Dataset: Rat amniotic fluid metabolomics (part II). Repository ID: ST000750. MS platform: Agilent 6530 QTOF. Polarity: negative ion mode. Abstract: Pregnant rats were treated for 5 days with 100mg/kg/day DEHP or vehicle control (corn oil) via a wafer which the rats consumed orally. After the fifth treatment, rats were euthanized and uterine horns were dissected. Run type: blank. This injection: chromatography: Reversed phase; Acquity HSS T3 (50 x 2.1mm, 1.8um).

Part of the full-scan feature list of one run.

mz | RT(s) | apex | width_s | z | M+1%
555.443 | 1436 | 4.3e3 | 5 | - | -
136.894 | 1436 | 4.0e3 | 15 | - | -
423.228 | 1436 | 3.7e3 | 17 | - | -
281.248 | 1436 | 2.9e3 | 16 | - | -
827.552 | 1436 | 2.2e3 | 6 | - | -
207.923 | 1436 | 2.0e3 | 10 | - | -
205.839 | 1436 | 1.7e3 | 9 | - | -
403.164 | 1436 | 1.6e3 | 11 | - | -
160.842 | 1436 | 2.2e3 | 9 | - | -
148.933 | 1436 | 1.8e3 | 18 | - | -
171.138 | 1436 | 1.7e3 | 10 | - | -
99.926 | 1436 | 1.5e3 | 14 | - | -
146.924 | 1437 | 4.7e3 | 18 | - | -
134.864 | 1437 | 3.3e3 | 28 | - | -
428.187 | 1437 | 2.7e3 | 16 | - | -
102.936 | 1437 | 2.6e3 | 27 | - | -
248.962 | 1437 | 2.2e3 | 6 | - | -
138.894 | 1437 | 2.1e3 | 8 | - | -
954.500 | 1437 | 1.9e3 | 5 | 1 | 61
182.899 | 1437 | 1.5e3 | 15 | - | -
892.532 | 1437 | 5.1e3 | 4 | 1 | 50
814.516 | 1437 | 4.6e3 | 4 | - | -
686.421 | 1437 | 2.3e3 | 6 | 1 | 57
960.520 | 1437 | 1.6e3 | 4 | 1 | 71
365.342 | 1437 | 1.5e3 | 5 | - | -
173.958 | 1438 | 4.1e3 | 32 | - | -
159.947 | 1438 | 2.5e3 | 43 | - | -
203.972 | 1438 | 2.0e3 | 16 | - | -
115.956 | 1438 | 1.7e3 | 45 | - | -
491.360 | 1438 | 6.6e3 | 31 | 1 | 36
868.533 | 1438 | 5.8e3 | 3 | 1 | 53
790.519 | 1438 | 4.4e3 | 3 | 1 | 57
379.266 | 1438 | 2.7e3 | 4 | - | -
898.563 | 1438 | 2.4e3 | 2 | - | -
391.288 | 1438 | 2.3e3 | 43 | - | -
930.501 | 1438 | 2.2e3 | 4 | 1 | 50
998.489 | 1438 | 1.7e3 | 2 | - | -
762.538 | 1438 | 1.7e3 | 4 | 1 | 66
883.538 | 1439 | 3.5e3 | 5 | 1 | 48
945.510 | 1439 | 2.6e3 | 5 | 1 | 58
877.526 | 1439 | 6.4e3 | 9 | 1 | 55
703.516 | 1439 | 5.0e3 | 3 | 1 | 50
770.579 | 1439 | 4.8e3 | 3 | 1 | 57
805.533 | 1439 | 2.4e3 | 5 | 1 | 58
729.534 | 1439 | 2.0e3 | 4 | 1 | 52
833.513 | 1440 | 3.5e3 | 7 | 1 | 63
820.571 | 1440 | 1.7e3 | 4 | 1 | 63
836.544 | 1440 | 1.5e3 | 5 | 1 | 43
687.545 | 1441 | 2.3e3 | 6 | 1 | 53
736.494 | 1442 | 5.1e3 | 4 | - | -
786.509 | 1442 | 3.1e3 | 4 | 1 | 46
661.396 | 1443 | 3.9e3 | 12 | 1 | 39
814.521 | 1443 | 5.0e3 | 3 | - | -
712.493 | 1443 | 3.7e3 | 5 | 1 | 50
874.558 | 1443 | 3.2e3 | 5 | 1 | 50
659.385 | 1443 | 2.5e3 | 9 | 1 | 45
746.575 | 1443 | 2.3e3 | 3 | - | -
353.342 | 1444 | 8.6e3 | 3 | 1 | 27
892.532 | 1444 | 4.6e3 | 4 | 1 | 54
600.520 | 1444 | 3.2e3 | 5 | 1 | 42
883.541 | 1444 | 2.3e3 | 4 | 1 | 52
501.274 | 1444 | 2.0e3 | 4 | 1 | 36
705.535 | 1444 | 2.0e3 | 7 | 1 | 44
954.496 | 1444 | 1.7e3 | 5 | - | -
526.295 | 1444 | 1.7e3 | 2 | - | -
954.505 | 1444 | 1.5e3 | 5 | - | -
812.545 | 1445 | 8.0e3 | 4 | 1 | 48
868.533 | 1445 | 4.2e3 | 5 | 1 | 58
790.522 | 1445 | 3.9e3 | 3 | 1 | 52
598.504 | 1445 | 3.6e3 | 4 | 1 | 40
132.868 | 1445 | 3.1e3 | 16 | - | -
555.440 | 1445 | 1.9e3 | 6 | - | -
722.666 | 1445 | 1.9e3 | 12 | 1 | 61
918.545 | 1446 | 6.3e3 | 4 | 1 | 56
558.464 | 1446 | 5.8e3 | 4 | - | -
840.532 | 1446 | 5.3e3 | 4 | 1 | 58
391.290 | 1446 | 2.4e3 | 6 | 1 | 30
980.516 | 1446 | 2.2e3 | 4 | - | -
936.511 | 1446 | 1.5e3 | 5 | 1 | 65
559.472 | 1446 | 9.6e3 | 6 | 1 | 46
512.282 | 1446 | 3.4e3 | 3 | - | -
159.948 | 1446 | 2.6e3 | 15 | - | -
391.354 | 1446 | 2.6e3 | 8 | 1 | 34
758.578 | 1446 | 2.3e3 | 3 | 1 | 48
487.258 | 1446 | 2.3e3 | 4 | - | -
468.255 | 1446 | 2.0e3 | 3 | - | -
362.945 | 1446 | 1.7e3 | 12 | - | -
407.315 | 1447 | 3.7e3 | 3 | 1 | 33
311.169 | 1447 | 2.6e3 | 17 | 1 | 25
856.535 | 1447 | 2.4e3 | 3 | 1 | 57
778.519 | 1447 | 2.1e3 | 4 | 1 | 48
685.528 | 1447 | 3.4e3 | 4 | 1 | 46
134.867 | 1447 | 3.0e3 | 16 | - | -
203.972 | 1447 | 2.0e3 | 14 | 1 | 25
806.499 | 1447 | 1.7e3 | 3 | 1 | 63
816.533 | 1448 | 1.1e4 | 5 | 1 | 48
956.519 | 1448 | 4.2e3 | 6 | - | -
962.535 | 1448 | 2.2e3 | 7 | 1 | 52
744.500 | 1448 | 2.1e3 | 5 | - | -
884.523 | 1448 | 1.9e3 | 8 | - | -
